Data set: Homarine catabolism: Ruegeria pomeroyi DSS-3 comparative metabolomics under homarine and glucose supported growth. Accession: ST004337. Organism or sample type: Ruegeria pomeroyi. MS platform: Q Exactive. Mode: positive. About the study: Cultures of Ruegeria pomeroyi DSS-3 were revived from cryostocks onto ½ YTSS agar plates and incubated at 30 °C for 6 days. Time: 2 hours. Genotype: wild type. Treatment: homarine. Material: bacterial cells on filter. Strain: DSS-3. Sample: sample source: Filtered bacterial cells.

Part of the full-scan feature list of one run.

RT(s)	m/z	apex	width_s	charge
6	100.040	1.6e5	4	-
6	96.056	1.6e5	4	-
6	111.067	1.4e5	8	-
6	115.076	1.2e5	5	-
6	138.969	6.8e4	4	-
6	119.086	3.5e4	3	-
6	109.065	1.6e4	17	-
7	210.058	1.9e5	4	-
7	100.087	1.6e5	5	-
7	69.045	1.4e5	4	-
7	170.027	1.3e5	4	-
7	102.055	1.2e5	4	-
7	97.065	1.2e5	5	-
7	109.102	1.1e5	5	-
7	115.051	1.0e5	10	-
7	95.019	9.7e4	17	-
7	101.035	9.7e4	6	-
7	143.107	8.0e4	5	-
7	127.073	7.3e4	19	-
7	139.112	6.8e4	6	-
7	103.051	6.4e4	10	-
7	97.040	5.8e4	33	-
7	226.053	5.7e4	6	-
7	136.971	5.4e4	5	-
7	70.041	5.1e4	5	-
7	125.096	4.9e4	5	-
7	114.055	4.7e4	5	-
7	230.085	4.4e4	7	-
7	90.056	4.4e4	7	-
7	226.959	4.2e4	5	-
7	108.045	3.7e4	5	-
7	171.138	3.3e4	16	-
7	139.075	3.0e4	8	-
7	125.060	2.9e4	5	-
8	127.087	1.7e5	6	-
8	70.066	1.5e5	14	-
8	158.165	1.3e5	7	-
8	115.087	1.3e5	5	-
8	117.066	1.2e5	10	-
8	115.123	1.1e5	9	-
8	143.082	1.1e5	5	-
8	154.098	1.1e5	4	-
8	152.082	1.0e5	4	-
8	122.072	9.8e4	5	-
8	109.076	9.7e4	17	-
8	127.062	9.2e4	7	-
8	89.072	9.0e4	7	-
8	116.082	8.8e4	5	-
8	153.102	8.4e4	4	-
8	155.082	8.0e4	4	-
8	130.086	7.5e4	8	-
8	98.061	7.3e4	7	-
8	136.087	6.7e4	4	-
8	163.098	6.6e4	6	-
8	155.093	6.4e4	4	-
8	113.046	6.4e4	28	-
8	156.077	6.1e4	9	-
8	182.093	5.7e4	5	-
8	96.045	5.6e4	6	-
8	110.060	5.6e4	5	-
8	139.050	5.4e4	5	-
8	160.097	5.4e4	9	-
8	137.071	5.0e4	5	-
8	126.092	4.8e4	4	-
8	132.102	4.6e4	24	-
8	139.062	4.4e4	8	-
8	236.074	4.4e4	5	-
8	447.347	4.3e4	6	-
8	128.071	4.3e4	7	-
8	153.066	4.0e4	3	-
8	132.066	3.9e4	5	-
8	142.061	3.5e4	10	-
8	144.102	3.3e4	8	-
8	158.081	3.3e4	8	-
8	140.071	3.3e4	6	-
8	181.098	3.1e4	4	-
8	128.107	3.0e4	11	-
8	99.067	3.0e4	10	-
9	520.356	1.5e5	11	-
9	123.056	1.2e5	10	-
9	130.061	1.2e5	11	-
9	144.138	6.4e4	16	-
9	396.395	6.3e4	7	-
9	257.153	5.0e4	16	-
9	324.217	4.7e4	5	-
9	312.229	4.0e4	11	-
9	153.091	2.5e4	51	-
10	129.066	1.8e5	40	-
10	60.058	8.2e4	25	-
10	177.055	6.4e4	62	-
11	304.248	1.8e4	17	-
12	107.967	3.6e4	17	-
13	156.102	3.8e4	63	-
13	198.113	1.7e4	16	-
14	89.108	4.7e4	44	-
14	273.254	3.9e4	24	-
14	610.184	2.4e4	58	-
14	365.316	1.7e4	14	-
14	192.138	1.6e4	60	-
15	136.022	1.3e5	27	-
15	164.136	2.2e4	61	-
15	169.072	1.9e4	18	-
17	94.066	1.6e5	10	1
17	296.045	5.0e4	25	-
17	203.934	1.7e4	9	-
18	106.053	5.0e4	60	-
18	258.279	1.8e4	60	-
18	106.066	1.7e4	33	-
18	108.069	1.6e4	27	-
20	428.276	3.9e4	20	-
20	380.337	1.7e4	54	-
20	136.076	9.7e4	60	-
20	536.166	5.9e4	63	-
20	122.060	3.3e4	54	-
20	184.889	2.4e4	28	-
20	73.066	1.8e4	35	-
21	709.515	2.0e4	24	-
21	394.353	1.8e4	52	-
22	70.066	1.3e5	73	-
22	175.123	7.2e4	69	-
23	144.928	7.3e4	60	-
23	208.170	3.0e4	62	-
23	165.139	2.3e4	17	-
24	128.954	1.7e5	60	-
24	140.082	6.7e4	35	-
24	275.117	3.0e4	12	-
24	708.511	2.7e4	27	-
24	130.065	1.6e4	45	-
25	202.217	1.6e4	27	-
28	73.040	1.6e5	45	-
28	127.073	5.0e4	14	-
29	244.264	3.2e4	62	-
30	133.064	2.7e4	23	-
30	319.055	2.0e4	55	-
32	102.128	1.6e5	19	-
33	61.040	1.6e5	17	-
33	212.144	3.7e4	63	-
33	538.163	1.9e4	58	-
35	139.018	1.2e5	4	-
35	122.547	4.2e4	6	-
35	180.045	4.0e4	4	-
35	97.992	4.0e4	5	-
35	66.035	3.0e4	60	-
35	186.222	1.7e4	46	-
36	189.149	1.6e4	25	-
37	78.956	2.9e4	60	-
39	222.113	1.6e4	53	-
40	228.232	1.9e4	40	-
42	93.045	3.2e4	67	-
42	133.064	2.5e4	15	-
42	227.201	1.7e4	43	-
42	256.059	1.6e4	44	-
43	137.116	4.4e4	63	-
44	134.097	2.3e4	62	-
44	212.033	2.2e4	56	-
44	278.211	1.9e4	29	-
44	148.095	1.8e4	38	-
47	193.159	1.8e4	58	-
48	330.264	2.0e4	36	-
48	217.107	1.9e4	54	-
48	166.050	1.7e4	60	-
48	154.044	1.6e4	21	-
49	67.030	1.7e4	58	-
49	278.203	1.6e4	22	-
50	87.056	1.5e5	25	-
50	65.027	1.9e4	58	-
51	129.066	9.6e4	22	-
51	193.095	2.3e4	31	-
52	493.327	2.3e4	60	-
53	315.301	3.5e4	63	-
53	174.185	1.7e4	24	-
55	86.061	1.3e5	37	1
55	190.050	3.8e4	36	-
55	290.269	3.6e4	62	-
56	220.133	6.8e4	53	-
57	151.131	3.5e4	62	-
57	384.359	3.3e4	63	-
57	150.027	2.3e4	24	-
57	383.218	1.7e4	38	-
58	256.166	3.3e4	62	-
59	180.160	5.4e4	63	-
59	163.075	2.6e4	65	-
59	332.162	2.1e4	29	-
60	316.188	5.5e4	34	-
60	279.159	2.5e4	50	-
60	164.107	1.8e4	16	-
60	167.107	1.8e4	59	-
60	182.118	1.8e4	59	-
60	216.067	1.7e4	55	-
60	182.191	1.7e4	35	-
60	151.123	1.6e4	60	-
61	223.097	5.2e4	63	-
61	226.180	3.1e4	62	-
61	162.111	2.0e4	21	-
61	224.165	1.7e4	58	-
62	61.040	1.9e5	40	-
62	250.051	7.4e4	63	-
62	127.073	5.7e4	38	-
62	250.988	5.3e4	46	-
62	107.071	2.5e4	61	-
